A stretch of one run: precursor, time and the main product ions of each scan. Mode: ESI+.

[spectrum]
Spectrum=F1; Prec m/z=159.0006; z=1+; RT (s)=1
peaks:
98.9780(100)
116.9888(41)
132.9613(19)
159.0001(11)
149.0268(11)
150.9723(7)
134.9996(7)
119.0219(4)
131.0047(3)
73.0307(3)

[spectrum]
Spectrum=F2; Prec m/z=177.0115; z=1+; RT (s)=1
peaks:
98.9780(100)
116.9888(52)
132.9613(23)
177.0110(15)
150.9722(14)
149.0267(13)
134.9996(12)
163.0218(10)
159.0000(6)
119.0218(5)

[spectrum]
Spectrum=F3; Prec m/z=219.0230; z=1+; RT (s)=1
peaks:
98.9782(100)
132.9616(81)
191.9762(56)
116.9890(49)
150.9725(45)
70.0675(29)
149.0269(28)
177.0114(22)
163.0221(19)
57.0720(19)

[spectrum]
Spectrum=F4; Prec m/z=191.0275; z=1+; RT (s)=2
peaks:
98.9781(100)
116.9889(47)
132.9615(30)
150.9724(16)
163.0219(13)
177.0112(12)
134.9997(10)
149.0269(9)
119.0219(6)
131.0047(5)

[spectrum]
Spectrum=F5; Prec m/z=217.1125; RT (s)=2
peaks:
98.9781(100)
132.9615(74)
191.9762(58)
116.9890(50)
150.9725(43)
149.0269(31)
163.0220(27)
70.0675(24)
177.0114(20)
211.1490(18)

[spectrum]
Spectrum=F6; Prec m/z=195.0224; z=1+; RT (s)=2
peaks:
98.9781(100)
116.9889(49)
132.9614(39)
191.9760(23)
150.9724(20)
163.0220(17)
177.0112(13)
149.0269(12)
134.9997(12)
70.0674(7)

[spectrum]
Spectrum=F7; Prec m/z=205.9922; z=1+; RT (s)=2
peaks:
98.9781(100)
116.9889(50)
132.9615(48)
191.9760(28)
150.9724(26)
163.0220(16)
149.0269(15)
177.0113(14)
134.9997(12)
70.0675(11)

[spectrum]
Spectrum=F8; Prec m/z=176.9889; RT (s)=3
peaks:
98.9780(100)
116.9888(52)
132.9613(28)
150.9722(17)
149.0268(16)
163.0218(12)
134.9996(12)
159.0000(6)
119.0218(6)
131.0046(5)

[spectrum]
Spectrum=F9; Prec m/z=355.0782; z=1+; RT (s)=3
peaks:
91.0602(100)
73.0493(92)
285.0167(75)
355.0785(65)
299.0691(31)
149.0272(24)
103.0783(21)
98.9871(19)
70.0676(17)
286.0165(17)

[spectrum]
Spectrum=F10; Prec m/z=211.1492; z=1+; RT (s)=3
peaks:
98.9781(100)
132.9615(53)
116.9890(52)
191.9761(33)
150.9725(28)
163.0220(19)
149.0269(18)
134.9998(13)
177.0113(12)
177.0381(11)

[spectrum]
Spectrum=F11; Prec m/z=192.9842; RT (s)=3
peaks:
98.9781(100)
116.9889(50)
132.9614(32)
150.9724(16)
177.0112(14)
163.0220(14)
134.9997(11)
149.0269(10)
119.0219(7)
131.0048(7)

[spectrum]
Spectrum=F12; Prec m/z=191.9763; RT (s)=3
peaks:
98.9780(100)
116.9889(50)
132.9614(33)
191.9760(20)
150.9724(19)
163.0219(17)
177.0112(15)
134.9997(12)
149.0269(10)
181.0329(7)

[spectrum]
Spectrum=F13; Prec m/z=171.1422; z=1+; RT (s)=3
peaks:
98.9779(100)
116.9887(49)
132.9613(25)
150.9722(14)
149.0267(13)
163.0217(12)
159.0000(11)
134.9995(10)
161.0330(6)
119.0218(5)

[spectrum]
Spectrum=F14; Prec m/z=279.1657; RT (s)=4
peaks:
73.0493(100)
70.0676(84)
149.0272(79)
91.0602(74)
57.0721(61)
103.0784(44)
98.9782(39)
98.9871(33)
239.1009(32)
120.0841(32)

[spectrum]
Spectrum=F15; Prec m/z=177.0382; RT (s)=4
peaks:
98.9780(100)
116.9888(51)
132.9613(25)
150.9722(15)
149.0267(14)
134.9996(11)
163.0218(11)
159.0000(6)
119.0218(6)
73.0307(5)

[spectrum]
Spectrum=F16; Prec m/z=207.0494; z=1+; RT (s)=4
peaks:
98.9781(100)
116.9890(49)
132.9615(42)
191.9761(25)
150.9725(23)
163.0220(16)
149.0269(14)
177.0113(13)
134.9998(12)
70.0675(9)

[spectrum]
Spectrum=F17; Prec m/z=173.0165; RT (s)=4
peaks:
98.9780(100)
116.9888(48)
132.9614(24)
150.9723(14)
149.0268(14)
163.0219(11)
134.9996(10)
159.0001(7)
119.0219(5)
131.0047(5)

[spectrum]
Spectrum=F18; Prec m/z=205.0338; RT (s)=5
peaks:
98.9781(100)
116.9889(51)
132.9614(44)
191.9760(28)
150.9724(25)
163.0219(17)
177.0112(17)
149.0268(14)
134.9997(12)
177.0379(9)

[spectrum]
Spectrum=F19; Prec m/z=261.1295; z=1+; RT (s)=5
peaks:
149.0271(100)
73.0493(83)
191.9763(82)
70.0676(77)
91.0601(69)
57.0721(63)
225.0485(62)
132.9617(54)
239.1009(49)
225.0715(43)

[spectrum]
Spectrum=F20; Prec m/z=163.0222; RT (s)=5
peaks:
98.9780(100)
116.9888(41)
132.9613(20)
163.0218(10)
159.0000(9)
149.0268(9)
150.9722(8)
134.9996(7)
119.0218(4)
161.0331(4)

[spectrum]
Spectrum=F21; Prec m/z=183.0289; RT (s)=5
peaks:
98.9780(100)
116.9888(50)
132.9614(30)
150.9723(16)
177.0111(15)
163.0219(14)
134.9996(11)
149.0268(11)
159.0001(6)
119.0219(6)

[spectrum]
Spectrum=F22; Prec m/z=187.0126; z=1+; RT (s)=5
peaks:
98.9780(100)
116.9888(52)
132.9613(32)
150.9722(17)
163.0218(16)
177.0110(13)
134.9996(12)
149.0268(10)
181.0328(7)
119.0218(6)

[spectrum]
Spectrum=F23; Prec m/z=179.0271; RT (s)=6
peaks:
98.9780(100)
116.9888(53)
132.9613(27)
177.0110(18)
150.9722(17)
163.0218(13)
149.0268(13)
134.9996(12)
159.0000(8)
119.0218(5)

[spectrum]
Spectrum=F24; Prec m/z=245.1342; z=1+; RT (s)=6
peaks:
191.9762(100)
132.9616(85)
70.0675(79)
149.0270(77)
98.9782(57)
225.0484(50)
150.9725(48)
73.0492(45)
211.1492(44)
57.0721(44)

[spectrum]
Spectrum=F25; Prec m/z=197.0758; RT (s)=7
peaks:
98.9781(100)
116.9889(51)
132.9614(41)
191.9760(27)
150.9724(21)
163.0220(18)
177.0112(17)
149.0269(14)
134.9997(12)
181.0330(8)

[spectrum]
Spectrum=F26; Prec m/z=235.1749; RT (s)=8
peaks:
191.9763(100)
132.9616(91)
149.0271(74)
98.9782(68)
70.0675(66)
150.9726(48)
57.0721(40)
225.0484(36)
211.1492(36)
207.0603(30)

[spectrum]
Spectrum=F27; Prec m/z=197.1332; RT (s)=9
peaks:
98.9780(100)
116.9889(49)
132.9614(40)
191.9760(25)
150.9724(21)
163.0219(19)
177.0112(14)
149.0269(12)
134.9997(11)
70.0675(8)

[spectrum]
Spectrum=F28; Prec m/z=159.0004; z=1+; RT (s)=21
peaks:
98.9779(100)
116.9887(45)
132.9612(19)
158.9999(11)
149.0266(9)
150.9721(7)
134.9995(7)
119.0217(5)
131.0045(4)
73.0307(3)

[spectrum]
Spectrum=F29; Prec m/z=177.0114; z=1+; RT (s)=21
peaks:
98.9779(100)
116.9888(51)
132.9613(27)
150.9722(17)
177.0110(16)
149.0267(15)
163.0218(12)
134.9995(12)
159.0000(6)
119.0218(6)

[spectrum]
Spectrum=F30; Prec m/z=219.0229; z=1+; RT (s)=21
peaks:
98.9782(100)
132.9616(81)
191.9762(54)
116.9890(44)
150.9726(42)
149.0270(25)
70.0675(24)
163.0221(18)
177.0114(17)
57.0721(16)

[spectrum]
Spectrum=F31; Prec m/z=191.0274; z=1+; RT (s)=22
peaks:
98.9780(100)
116.9888(49)
132.9614(33)
150.9723(17)
163.0219(14)
177.0111(12)
134.9996(10)
149.0268(9)
119.0219(6)
181.0328(6)

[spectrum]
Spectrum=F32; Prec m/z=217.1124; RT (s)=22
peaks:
98.9781(100)
132.9616(69)
191.9762(58)
116.9890(49)
150.9725(42)
149.0269(27)
163.0220(26)
70.0675(24)
177.0113(19)
211.1491(19)

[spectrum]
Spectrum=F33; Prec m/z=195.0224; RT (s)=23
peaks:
98.9781(100)
116.9889(48)
132.9614(38)
191.9760(23)
150.9724(20)
163.0219(16)
177.0112(13)
149.0269(12)
134.9997(10)
70.0674(7)

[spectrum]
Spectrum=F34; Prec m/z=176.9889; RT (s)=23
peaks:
98.9780(100)
116.9888(55)
132.9614(25)
150.9723(16)
149.0268(14)
134.9996(12)
163.0219(11)
119.0219(7)
159.0001(7)
161.0332(5)

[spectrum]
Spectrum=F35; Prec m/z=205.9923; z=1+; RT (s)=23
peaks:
98.9781(100)
116.9890(49)
132.9615(44)
191.9761(27)
150.9725(24)
163.0220(16)
177.0113(14)
149.0269(12)
134.9998(11)
70.0675(11)

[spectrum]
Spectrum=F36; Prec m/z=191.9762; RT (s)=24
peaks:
98.9780(100)
116.9888(51)
132.9614(34)
191.9759(21)
150.9723(18)
163.0219(16)
177.0111(13)
134.9996(12)
149.0268(10)
119.0219(7)

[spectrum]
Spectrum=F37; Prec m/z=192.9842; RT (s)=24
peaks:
98.9780(100)
116.9888(52)
132.9613(32)
150.9723(18)
177.0110(17)
163.0218(15)
134.9996(12)
149.0268(10)
119.0218(7)
177.0378(7)

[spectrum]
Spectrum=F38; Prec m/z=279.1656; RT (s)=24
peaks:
73.0493(100)
149.0271(83)
70.0676(81)
91.0601(79)
57.0721(54)
103.0783(42)
239.1009(37)
120.0840(35)
98.9782(33)
98.9870(28)

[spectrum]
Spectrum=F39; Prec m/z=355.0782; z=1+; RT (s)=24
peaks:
91.0602(100)
73.0493(87)
285.0166(69)
355.0784(65)
299.0689(29)
149.0272(25)
103.0783(22)
286.0166(17)
98.9871(17)
70.0676(15)

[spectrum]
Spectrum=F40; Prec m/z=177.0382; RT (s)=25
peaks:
98.9780(100)
116.9888(52)
132.9613(24)
150.9722(15)
149.0267(11)
163.0218(11)
134.9996(11)
159.0000(7)
119.0218(5)
161.0331(5)

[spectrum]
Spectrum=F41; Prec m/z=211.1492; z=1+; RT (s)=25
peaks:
98.9782(100)
116.9890(48)
132.9616(44)
191.9762(24)
150.9725(24)
163.0221(15)
149.0270(15)
134.9998(11)
177.0114(11)
70.0675(10)

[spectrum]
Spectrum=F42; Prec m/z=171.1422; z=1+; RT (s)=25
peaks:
98.9780(100)
116.9888(51)
132.9614(26)
150.9723(14)
149.0268(13)
163.0219(11)
134.9996(10)
159.0000(7)
119.0219(6)
161.0157(5)

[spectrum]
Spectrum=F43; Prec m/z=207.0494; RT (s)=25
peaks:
98.9781(100)
116.9889(52)
132.9614(42)
191.9760(27)
150.9724(23)
163.0219(17)
149.0268(13)
177.0112(13)
134.9997(11)
70.0674(10)

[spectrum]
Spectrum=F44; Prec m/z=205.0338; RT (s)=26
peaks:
98.9781(100)
116.9889(54)
132.9614(47)
191.9760(30)
150.9724(27)
177.0112(18)
163.0219(17)
134.9997(15)
149.0268(14)
177.0379(9)

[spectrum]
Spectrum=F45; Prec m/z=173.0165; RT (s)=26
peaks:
98.9780(100)
116.9888(46)
132.9613(24)
150.9722(15)
149.0267(13)
163.0218(12)
134.9996(10)
159.0000(8)
119.0218(5)
161.0331(5)

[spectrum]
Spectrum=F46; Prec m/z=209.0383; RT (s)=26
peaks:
98.9781(100)
132.9614(50)
116.9889(50)
191.9760(31)
150.9724(29)
163.0219(19)
149.0268(16)
134.9997(13)
177.0112(13)
70.0674(11)

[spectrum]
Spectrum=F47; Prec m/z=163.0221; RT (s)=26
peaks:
98.9779(100)
116.9887(44)
132.9613(22)
163.0217(10)
159.0000(10)
149.0267(9)
150.9722(9)
134.9995(7)
119.0218(5)
161.0330(5)

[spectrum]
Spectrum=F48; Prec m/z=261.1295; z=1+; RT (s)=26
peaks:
73.0493(100)
149.0271(97)
70.0676(95)
191.9763(86)
57.0721(77)
91.0601(73)
225.0484(67)
132.9617(62)
239.1009(48)
225.0713(47)

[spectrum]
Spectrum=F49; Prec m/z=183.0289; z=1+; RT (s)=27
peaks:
98.9780(100)
116.9888(51)
132.9613(29)
150.9722(16)
177.0110(14)
163.0218(13)
134.9996(11)
149.0268(10)
159.0000(6)
119.0218(6)

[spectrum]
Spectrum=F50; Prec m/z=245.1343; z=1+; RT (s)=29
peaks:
191.9762(100)
132.9616(90)
70.0676(79)
149.0270(75)
225.0484(55)
73.0492(52)
98.9782(51)
211.1492(48)
150.9726(46)
57.0721(45)

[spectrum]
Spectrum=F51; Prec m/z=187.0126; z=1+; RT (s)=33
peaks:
98.9780(100)
116.9888(54)
132.9613(32)
150.9723(18)
163.0218(16)
177.0110(14)
134.9996(11)
149.0268(10)
181.0328(7)
119.0219(7)

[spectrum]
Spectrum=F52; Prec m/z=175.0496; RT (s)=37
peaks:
98.9780(100)
116.9888(54)
132.9614(37)
150.9723(24)
149.0268(19)
134.9996(13)
119.0219(12)
161.0332(9)
159.0001(7)
163.0219(6)

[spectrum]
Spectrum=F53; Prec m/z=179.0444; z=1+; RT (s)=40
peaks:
101.0108(100)
98.9778(88)
161.0327(73)
119.0216(58)
143.0219(52)
145.0375(27)
116.9886(16)
103.0084(15)
83.0000(14)
115.0267(13)

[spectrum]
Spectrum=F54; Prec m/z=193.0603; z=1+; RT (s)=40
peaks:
101.0107(100)
98.9778(95)
119.0215(50)
143.0218(47)
161.0326(41)
104.9947(20)
83.0000(17)
116.9885(15)
103.0083(13)
145.0374(13)

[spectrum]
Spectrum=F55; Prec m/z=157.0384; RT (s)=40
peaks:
98.9780(100)
101.0110(68)
83.0003(50)
143.0222(29)
103.0085(10)
102.0117(8)
145.0378(8)
84.9978(7)
115.0269(6)
84.0011(6)

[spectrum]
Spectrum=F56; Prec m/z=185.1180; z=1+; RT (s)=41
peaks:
98.9778(100)
101.0108(90)
143.0218(60)
83.0001(23)
119.0216(21)
104.9947(16)
103.0083(12)
145.0374(11)
161.0327(11)
102.0115(10)

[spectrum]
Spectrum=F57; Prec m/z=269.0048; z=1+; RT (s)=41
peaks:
104.9951(100)
269.0045(23)
186.9998(22)
247.0096(15)
262.9875(13)
125.1081(11)
84.0833(7)
110.0742(5)
120.9903(5)
261.0366(5)

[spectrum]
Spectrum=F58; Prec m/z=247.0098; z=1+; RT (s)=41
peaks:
104.9951(100)
186.9998(24)
125.1080(12)
247.0095(11)
161.0333(10)
98.9781(9)
119.0220(8)
84.0833(6)
120.9903(5)
110.0742(5)

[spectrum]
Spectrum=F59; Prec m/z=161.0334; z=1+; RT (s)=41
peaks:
98.9778(100)
161.0328(57)
119.0216(54)
101.0108(42)
104.9948(41)
116.9886(27)
143.0219(12)
145.0376(12)
158.9998(12)
121.0192(7)

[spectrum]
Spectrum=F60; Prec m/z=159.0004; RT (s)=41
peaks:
98.9777(100)
104.9947(47)
101.0107(45)
119.0215(40)
116.9885(23)
143.0217(19)
158.9996(16)
145.0374(12)
103.0083(7)
121.0190(6)

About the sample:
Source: Buttiauxella noackiae
Mass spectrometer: Q Exactive
Preparation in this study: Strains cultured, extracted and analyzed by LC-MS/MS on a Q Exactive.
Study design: Soil bacterial isolates from a citizen-science antibiotic discovery project were grown and extracted for LC-MS/MS. The dataset was used to mine non-ribosomal peptides by matching spectra to genomes. Runs are one per strain plus blanks or controls, with no treatment groups.
Strain: NSW 11
Dataset: Tiny Earth JGI strains Batch 1
